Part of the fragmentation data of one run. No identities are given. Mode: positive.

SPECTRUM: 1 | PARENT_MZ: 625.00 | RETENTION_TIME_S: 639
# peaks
98.9616 0.39
100.0761 0.22
133.0872 0.31
201.0474 0.44
279.0944 0.48
292.2645 0.33
296.2385 0.25
304.2629 0.28
305.2469 0.23
311.2560 0.29
342.3165 0.24
355.2817 0.37
399.3074 0.38
443.3343 0.67
487.3607 0.89
511.3353 0.36
531.3865 0.95
532.3900 0.22
533.3468 0.44
555.3596 0.35
575.4128 1.00
576.4178 0.26
577.3732 0.31
577.8770 0.22
599.3848 0.23
619.4390 0.89
620.4427 0.27
621.4016 0.24

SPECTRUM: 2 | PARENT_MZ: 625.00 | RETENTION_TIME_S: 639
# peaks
98.9618 0.46
100.0762 0.24
133.0872 0.26
201.0472 0.43
279.0948 0.49
292.2635 0.33
304.2641 0.26
305.2476 0.27
311.2552 0.32
342.3159 0.24
355.2823 0.37
399.3087 0.42
443.3348 0.65
487.3607 0.82
511.3337 0.41
531.3879 0.92
533.3478 0.50
533.8504 0.23
555.3608 0.39
555.8629 0.24
575.2853 0.26
575.4133 1.00
576.4177 0.28
577.3735 0.43
599.3864 0.28
619.4393 0.91
620.4456 0.27
621.3995 0.25

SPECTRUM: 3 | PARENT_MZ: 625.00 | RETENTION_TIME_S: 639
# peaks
98.9615 0.45
100.0760 0.26
133.0864 0.25
201.0470 0.43
279.0954 0.49
292.2648 0.35
304.2642 0.34
305.2476 0.30
311.2548 0.42
342.3158 0.25
355.2826 0.40
399.3092 0.41
443.3341 0.64
487.3615 0.76
511.3339 0.51
511.8366 0.26
531.3872 0.91
533.3484 0.53
533.8506 0.31
555.3615 0.48
575.2840 0.41
575.4137 1.00
576.4156 0.27
577.3737 0.40
599.3864 0.30
619.4394 0.95
620.4424 0.25
621.4011 0.27

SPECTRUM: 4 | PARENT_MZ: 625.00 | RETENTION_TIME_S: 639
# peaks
98.9620 0.56
133.0866 0.32
201.0468 0.53
279.0948 0.65
292.2637 0.42
296.2384 0.29
304.2635 0.33
305.2470 0.36
311.2555 0.50
355.2840 0.47
399.3094 0.42
443.3352 0.75
473.3465 0.30
487.3605 0.83
511.3329 0.54
511.8370 0.28
531.3869 0.88
533.3478 0.70
533.8485 0.31
555.3607 0.55
555.8622 0.34
575.2846 0.60
575.4125 1.00
577.3737 0.45
599.3885 0.39
619.4389 0.98
620.4431 0.31
621.4005 0.30

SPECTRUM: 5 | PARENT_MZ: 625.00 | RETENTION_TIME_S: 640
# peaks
98.9615 0.54
100.0762 0.30
201.0470 0.53
279.0955 0.62
292.2645 0.40
304.2652 0.45
305.2477 0.39
311.2547 0.51
342.3156 0.31
355.2825 0.58
399.3094 0.47
443.3351 0.77
473.3465 0.34
477.3203 0.34
487.3609 0.78
511.3343 0.65
511.8365 0.30
531.3881 0.80
533.3487 0.72
533.8500 0.38
555.3610 0.56
555.8625 0.33
575.2845 0.75
575.4136 1.00
577.3741 0.50
599.3871 0.35
619.4405 0.94
621.4020 0.33

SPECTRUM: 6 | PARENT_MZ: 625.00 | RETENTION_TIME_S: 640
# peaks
98.9621 0.70
100.0763 0.34
201.0468 0.62
279.0946 0.71
292.2639 0.44
304.2637 0.45
305.2464 0.35
311.2556 0.50
342.3162 0.32
355.2831 0.65
399.3088 0.41
443.3344 0.77
473.3459 0.43
477.3188 0.36
487.3600 0.76
511.3332 0.75
511.8355 0.36
531.3873 0.76
533.3486 0.75
533.8485 0.45
555.3597 0.58
555.8634 0.35
575.2833 1.00
575.4124 0.84
577.3733 0.52
599.3867 0.41
619.4390 0.98
621.4011 0.31

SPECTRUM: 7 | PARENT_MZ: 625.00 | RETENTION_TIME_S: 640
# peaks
98.9622 0.45
100.0765 0.25
201.0463 0.45
278.1000 0.26
279.0951 0.52
292.2637 0.35
304.2638 0.31
305.2469 0.29
311.2564 0.38
342.3147 0.29
355.2828 0.53
399.3083 0.26
443.3344 0.43
473.3449 0.36
477.3185 0.26
487.3608 0.53
511.3342 0.62
511.8361 0.33
531.3860 0.55
533.3475 0.64
533.8491 0.31
555.3586 0.46
555.8604 0.26
575.2836 1.00
575.4122 0.59
577.3746 0.40
599.3856 0.24
619.4399 0.57

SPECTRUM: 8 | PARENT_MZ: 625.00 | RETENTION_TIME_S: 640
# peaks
98.9619 0.39
133.0868 0.20
201.0462 0.34
279.0952 0.40
292.2640 0.30
304.2642 0.26
305.2455 0.21
311.2547 0.31
355.2819 0.57
399.3093 0.25
441.2658 0.23
443.3353 0.38
473.3442 0.32
487.3603 0.43
489.3211 0.24
511.3335 0.53
511.8353 0.25
521.3455 0.26
531.3865 0.39
533.3472 0.50
533.8500 0.24
555.3600 0.42
575.2839 1.00
575.4123 0.43
576.2886 0.21
577.3734 0.31
599.3854 0.26
619.4394 0.48

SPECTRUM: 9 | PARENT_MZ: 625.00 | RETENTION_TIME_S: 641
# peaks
98.9619 0.36
201.0471 0.33
279.0949 0.38
292.2645 0.26
298.2538 0.20
304.2636 0.22
311.2542 0.29
342.3160 0.20
355.2825 0.58
399.3085 0.23
441.2648 0.32
443.3343 0.31
473.3451 0.33
487.3608 0.34
489.3236 0.24
511.3352 0.48
511.8348 0.23
521.3447 0.29
531.3878 0.35
533.3481 0.43
533.8500 0.23
555.3600 0.35
555.8633 0.21
575.2834 1.00
575.4120 0.38
576.2881 0.22
577.3743 0.29
619.4395 0.35

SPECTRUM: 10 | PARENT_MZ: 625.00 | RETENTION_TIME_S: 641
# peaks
98.9619 0.30
201.0471 0.27
279.0939 0.29
292.2639 0.20
304.2642 0.18
305.2473 0.17
311.2550 0.23
342.3161 0.18
355.2820 0.57
399.3085 0.20
441.2643 0.41
443.3338 0.21
473.3454 0.28
487.3608 0.27
489.3211 0.23
511.3336 0.40
511.8361 0.23
521.3450 0.26
531.3872 0.29
533.3469 0.37
533.8495 0.18
555.3606 0.26
565.3716 0.18
575.2839 1.00
575.4122 0.29
576.2875 0.23
577.3718 0.21
619.4379 0.27

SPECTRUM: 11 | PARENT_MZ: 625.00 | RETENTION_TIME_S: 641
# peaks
98.9622 0.28
201.0468 0.25
279.0951 0.28
292.2640 0.20
298.2542 0.18
304.2642 0.17
311.2552 0.22
355.2825 0.64
399.3091 0.19
441.2657 0.45
443.3347 0.18
467.3080 0.16
473.3445 0.29
487.3595 0.21
489.3214 0.25
511.3346 0.38
511.8380 0.20
521.3462 0.22
531.3878 0.27
533.3477 0.30
533.8494 0.16
555.3597 0.23
565.3714 0.23
575.2845 1.00
575.4121 0.27
576.2883 0.23
577.3739 0.20
619.4405 0.25

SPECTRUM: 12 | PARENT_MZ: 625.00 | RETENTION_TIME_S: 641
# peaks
98.9616 0.25
201.0475 0.25
279.0955 0.28
292.2635 0.17
298.2528 0.16
304.2644 0.16
311.2548 0.21
355.2823 0.62
399.3073 0.19
441.2649 0.43
443.3352 0.16
467.3074 0.19
473.3442 0.27
487.3602 0.16
489.3221 0.27
511.3342 0.36
511.8383 0.20
521.3446 0.16
531.3868 0.21
533.3494 0.28
555.3597 0.22
565.3711 0.19
575.2841 1.00
575.4120 0.24
576.2878 0.22
577.3749 0.17
609.3968 0.16
619.4396 0.22

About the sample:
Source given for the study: cover crops
Material: root exudate
Setting: hydroponic
Method: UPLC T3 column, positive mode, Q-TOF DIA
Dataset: CoverCrop RootExudates LCMS/MS DIA
Tags: cover crops, root exudates
